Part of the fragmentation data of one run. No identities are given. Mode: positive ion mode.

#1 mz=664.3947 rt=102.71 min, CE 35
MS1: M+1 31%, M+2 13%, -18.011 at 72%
#m/z (Th), RelativeIntensity
207.021, 4.7
219.004, 4.7
221.019, 29.5
234.961, 5.9
251.053, 7.4
262.994, 5.9
265.017, 3.9
309.099, 3.1
495.221, 3.2
551.294, 36.1
552.251, 5.3
607.315, 100.0
608.340, 13.6
646.640, 10.6

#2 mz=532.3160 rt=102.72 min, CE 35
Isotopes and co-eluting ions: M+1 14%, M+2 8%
#m/z (Th), RelativeIntensity
162.979, 27.3
164.012, 8.4
177.056, 3.1
190.955, 8.9
206.982, 100.0
208.039, 47.3
218.935, 3.5
234.962, 5.8
250.971, 33.5
252.110, 19.3
263.047, 17.5
264.027, 9.8
294.871, 18.3
295.895, 10.8
306.999, 3.5
350.919, 5.5
351.997, 5.2
382.977, 4.5
383.968, 3.4
424.854, 26.1
425.894, 21.0

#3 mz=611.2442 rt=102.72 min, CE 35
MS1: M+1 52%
#m/z (Th), RelativeIntensity
491.293, 4.1
523.276, 15.5
533.198, 3.5
550.601, 14.3
551.275, 100.0
565.342, 3.5
579.420, 4.0
582.455, 9.5
583.365, 97.8
593.436, 6.2

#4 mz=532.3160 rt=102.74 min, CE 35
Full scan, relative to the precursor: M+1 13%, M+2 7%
#m/z (Th), RelativeIntensity
162.929, 33.5
191.021, 6.7
206.995, 100.0
234.863, 5.6
251.099, 36.2
262.986, 22.1
294.825, 21.0
351.055, 4.6
382.712, 5.2
424.834, 34.7

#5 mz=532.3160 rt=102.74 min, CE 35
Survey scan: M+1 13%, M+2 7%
#m/z (Th), RelativeIntensity
163.023, 25.5
164.048, 11.9
190.883, 5.1
206.993, 100.0
208.067, 64.2
221.003, 3.2
234.850, 4.9
251.008, 33.7
252.111, 22.1
263.013, 15.4
264.071, 16.0
294.903, 17.2
295.927, 15.4
350.831, 4.6
351.941, 5.7
383.287, 4.5
383.942, 3.1
424.888, 15.3
425.950, 30.6

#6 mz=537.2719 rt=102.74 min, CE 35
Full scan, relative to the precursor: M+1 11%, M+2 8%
#m/z (Th), RelativeIntensity
164.990, 36.3
208.930, 100.0
209.999, 59.3
211.089, 42.4
236.854, 24.2
252.075, 24.9
253.046, 59.3
254.175, 19.8
265.042, 22.2
265.976, 22.5
275.212, 61.9
276.181, 23.2
295.959, 18.7
297.157, 52.5
358.406, 16.6
426.823, 46.2
427.742, 17.5
437.359, 24.5
463.535, 20.3
476.827, 40.4
478.380, 22.4
505.096, 27.2

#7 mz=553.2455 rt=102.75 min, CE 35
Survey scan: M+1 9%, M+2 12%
#m/z (Th), RelativeIntensity
200.843, 31.9
277.237, 100.0
318.914, 46.1
338.282, 15.3
347.124, 21.4
365.141, 14.4
377.247, 22.4
387.235, 10.9
392.440, 11.5
401.119, 18.3
404.446, 13.2
405.271, 16.6
435.358, 10.5
449.366, 12.4
465.345, 15.1
479.410, 25.6
492.233, 20.0
493.388, 28.2
494.528, 12.2
495.512, 11.3
534.496, 17.6
535.506, 30.9

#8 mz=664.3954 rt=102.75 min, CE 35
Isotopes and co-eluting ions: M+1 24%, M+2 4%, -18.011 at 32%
#m/z (Th), RelativeIntensity
191.032, 5.6
207.036, 7.0
219.010, 7.4
221.142, 42.5
234.976, 8.2
251.046, 10.0
262.943, 10.5
265.037, 7.2
309.076, 5.3
322.974, 3.9
385.297, 3.5
495.338, 3.4
551.193, 39.2
552.330, 7.1
607.311, 100.0
608.282, 12.8
645.421, 3.0
646.584, 9.8

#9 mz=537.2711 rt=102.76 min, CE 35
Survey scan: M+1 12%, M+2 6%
#m/z (Th), RelativeIntensity
164.887, 35.4
207.044, 31.4
208.049, 8.4
209.133, 100.0
211.046, 32.5
253.020, 16.8
254.070, 37.3
256.213, 12.5
257.253, 16.4
275.236, 20.9
281.341, 46.3
296.969, 8.8
310.212, 8.2
351.724, 11.1
375.434, 12.0
407.438, 10.2
427.020, 8.5
428.072, 29.2
428.780, 23.8
481.020, 14.7
505.265, 12.9
518.437, 20.0

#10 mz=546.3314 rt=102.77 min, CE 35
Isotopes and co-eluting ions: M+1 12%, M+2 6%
#m/z (Th), RelativeIntensity
163.076, 29.9
176.982, 3.5
190.981, 6.5
206.947, 100.0
219.113, 4.0
221.096, 6.0
234.973, 3.6
251.002, 31.7
263.008, 26.3
294.812, 11.6
425.164, 4.1

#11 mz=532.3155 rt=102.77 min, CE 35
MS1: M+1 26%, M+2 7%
#m/z (Th), RelativeIntensity
163.012, 24.2
164.010, 15.7
164.938, 8.1
190.927, 6.8
207.060, 100.0
208.126, 58.1
209.063, 60.8
234.908, 6.4
251.016, 27.9
252.098, 25.4
253.122, 22.7
262.970, 16.0
264.038, 13.0
264.993, 13.5
294.848, 13.3
295.950, 13.1
296.952, 11.7
350.829, 5.0
351.784, 6.4
424.969, 17.7
425.999, 34.6
426.896, 22.0

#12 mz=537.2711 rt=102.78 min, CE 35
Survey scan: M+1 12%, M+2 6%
#m/z (Th), RelativeIntensity
275.212, 100.0

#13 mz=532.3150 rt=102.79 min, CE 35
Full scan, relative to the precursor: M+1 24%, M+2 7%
#m/z (Th), RelativeIntensity
163.019, 24.5
164.062, 14.5
165.036, 6.8
190.975, 5.5
207.034, 100.0
208.069, 52.6
209.023, 40.0
234.840, 5.4
250.989, 29.0
252.063, 21.5
253.012, 13.3
263.007, 12.5
264.067, 14.3
264.980, 7.8
294.898, 15.6
295.917, 17.9
296.884, 8.7
350.890, 4.8
383.837, 6.1
424.852, 16.2
425.856, 37.6
426.969, 14.3

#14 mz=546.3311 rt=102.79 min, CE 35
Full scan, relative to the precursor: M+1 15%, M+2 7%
#m/z (Th), RelativeIntensity
159.153, 3.3
162.979, 34.4
177.030, 4.6
191.038, 4.9
207.090, 100.0
218.998, 6.4
221.074, 5.5
251.015, 34.5
262.965, 26.3
294.875, 11.0
350.803, 3.6
424.800, 7.1

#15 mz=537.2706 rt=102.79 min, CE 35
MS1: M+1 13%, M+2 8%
#m/z (Th), RelativeIntensity
275.183, 100.0

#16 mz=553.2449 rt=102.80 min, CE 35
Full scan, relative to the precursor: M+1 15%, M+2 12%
#m/z (Th), RelativeIntensity
225.212, 11.9
249.130, 11.3
255.041, 8.3
261.057, 11.3
277.269, 63.3
319.046, 100.0
337.048, 14.5
393.173, 13.3
420.141, 12.8
465.313, 13.4
466.425, 6.3
479.331, 32.0
486.064, 7.3
523.200, 10.1
535.192, 8.7

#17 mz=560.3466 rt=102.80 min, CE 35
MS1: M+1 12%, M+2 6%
#m/z (Th), RelativeIntensity
163.023, 11.3
177.126, 8.3
190.988, 10.0
193.151, 4.8
207.050, 100.0
221.093, 5.6
237.133, 5.6
251.101, 37.4
263.127, 23.4
294.899, 9.0
297.263, 6.0
425.084, 8.0
517.322, 3.0
541.539, 3.9

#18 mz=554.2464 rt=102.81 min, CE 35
#m/z (Th), RelativeIntensity
187.089, 9.8
235.210, 8.4
244.919, 7.8
277.253, 100.0
281.128, 9.8
294.117, 5.5
304.212, 14.5
319.111, 38.6
335.226, 6.9
349.055, 11.1
359.138, 13.2
377.235, 9.1
419.229, 26.3
493.363, 25.9
535.435, 10.5
536.451, 21.0

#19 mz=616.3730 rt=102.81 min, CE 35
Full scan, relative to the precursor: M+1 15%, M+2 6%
#m/z (Th), RelativeIntensity
257.221, 8.5
269.065, 7.9
306.110, 9.7
316.357, 19.1
322.774, 15.6
408.329, 17.3
462.081, 22.0
498.182, 12.6
527.506, 11.9
528.417, 28.1
540.296, 12.2
544.524, 43.9
555.424, 21.2
558.611, 22.3
572.368, 8.3
589.244, 8.6
597.458, 13.0
598.555, 100.0

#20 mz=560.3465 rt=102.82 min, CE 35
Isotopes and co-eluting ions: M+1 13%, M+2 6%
#m/z (Th), RelativeIntensity
163.084, 22.5
190.983, 5.6
207.018, 100.0
218.969, 3.2
251.051, 38.8
263.043, 15.6
294.900, 28.2
306.969, 5.5
319.214, 3.0
338.959, 5.5
347.182, 4.2
351.048, 3.7
424.754, 11.7
473.726, 4.3
524.689, 3.6
541.173, 3.8

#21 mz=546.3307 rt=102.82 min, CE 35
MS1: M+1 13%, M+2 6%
#m/z (Th), RelativeIntensity
163.007, 31.5
176.997, 3.4
190.971, 5.5
207.018, 100.0
208.134, 11.5
218.961, 4.5
221.101, 4.2
250.983, 33.9
252.137, 5.1
263.036, 23.0
294.932, 8.6
296.290, 3.3
351.004, 4.2
424.896, 8.2

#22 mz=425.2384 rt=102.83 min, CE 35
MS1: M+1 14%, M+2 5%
#m/z (Th), RelativeIntensity
173.178, 68.3
206.872, 56.2
257.289, 21.2
293.068, 54.4
395.478, 65.9
397.337, 54.5
406.685, 70.6
407.302, 100.0

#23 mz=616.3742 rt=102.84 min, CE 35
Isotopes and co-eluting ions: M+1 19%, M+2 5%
#m/z (Th), RelativeIntensity
195.145, 34.1
241.114, 24.5
251.842, 14.1
269.955, 16.5
275.310, 22.3
290.970, 15.3
376.449, 46.1
390.708, 16.4
392.666, 27.0
425.764, 14.8
474.658, 22.5
477.149, 28.3
480.307, 22.6
482.171, 23.8
490.932, 15.3
555.524, 28.1
567.455, 33.4
572.330, 100.0
580.384, 15.2
581.593, 56.7
597.690, 55.5
598.641, 52.9

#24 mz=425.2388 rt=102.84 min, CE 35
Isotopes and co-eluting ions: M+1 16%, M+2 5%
#m/z (Th), RelativeIntensity
270.316, 65.4
294.116, 29.2
328.345, 100.0
329.142, 58.7
338.419, 38.0
355.258, 28.4
371.288, 17.1
397.320, 17.1
398.374, 39.5

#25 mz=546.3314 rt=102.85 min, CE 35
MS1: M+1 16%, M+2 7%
#m/z (Th), RelativeIntensity
163.030, 32.2
164.133, 5.1
176.999, 3.5
190.963, 5.2
206.971, 100.0
207.982, 18.1
218.971, 5.2
221.095, 3.7
250.988, 31.6
251.979, 5.8
262.976, 22.9
264.036, 4.0
294.914, 9.4
350.796, 4.4
424.761, 9.3

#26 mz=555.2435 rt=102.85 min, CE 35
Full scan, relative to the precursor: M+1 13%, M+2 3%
#m/z (Th), RelativeIntensity
163.113, 35.7
257.159, 22.3
277.195, 24.1
345.701, 48.8
421.453, 58.6
422.191, 30.6
480.326, 38.2
537.185, 100.0

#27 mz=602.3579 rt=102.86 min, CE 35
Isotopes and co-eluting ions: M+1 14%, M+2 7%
#m/z (Th), RelativeIntensity
390.941, 88.9
456.751, 64.4
518.893, 23.0
544.811, 93.8
584.739, 100.0

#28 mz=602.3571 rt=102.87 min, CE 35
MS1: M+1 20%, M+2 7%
#m/z (Th), RelativeIntensity
352.103, 67.4
364.281, 49.2
368.444, 19.3
486.016, 39.2
491.066, 45.6
531.726, 28.3
544.327, 100.0
558.657, 19.2
583.697, 47.3
584.872, 32.9

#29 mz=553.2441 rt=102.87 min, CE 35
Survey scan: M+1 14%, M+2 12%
#m/z (Th), RelativeIntensity
164.190, 10.5
185.057, 15.7
345.233, 17.5
352.771, 8.2
378.975, 39.3
425.177, 28.9
469.988, 8.3
479.084, 7.6
494.514, 9.8
537.037, 100.0

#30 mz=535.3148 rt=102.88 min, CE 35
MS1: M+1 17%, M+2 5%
#m/z (Th), RelativeIntensity
162.994, 16.1
164.056, 22.3
164.972, 23.8
166.079, 8.8
206.925, 56.6
208.000, 72.4
208.977, 100.0
209.977, 61.6
250.985, 21.9
252.096, 27.5
253.045, 32.7
254.051, 27.1
264.059, 14.3
265.062, 19.5
266.032, 12.6
295.888, 15.2
296.819, 22.9
297.934, 17.0
425.053, 8.9
425.963, 17.5
426.960, 21.5
427.846, 37.4

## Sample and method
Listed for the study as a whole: Petroselinum crispum, blank sample
MS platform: LTQ-FT (Thermo Fisher Scientific)
Sample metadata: cultivar: Paramount; treatment: greenhouse grown, 15N labeled; organism: Petroselinum crispum; tissue: shoot
Dataset: LC-MS analysis of parsley
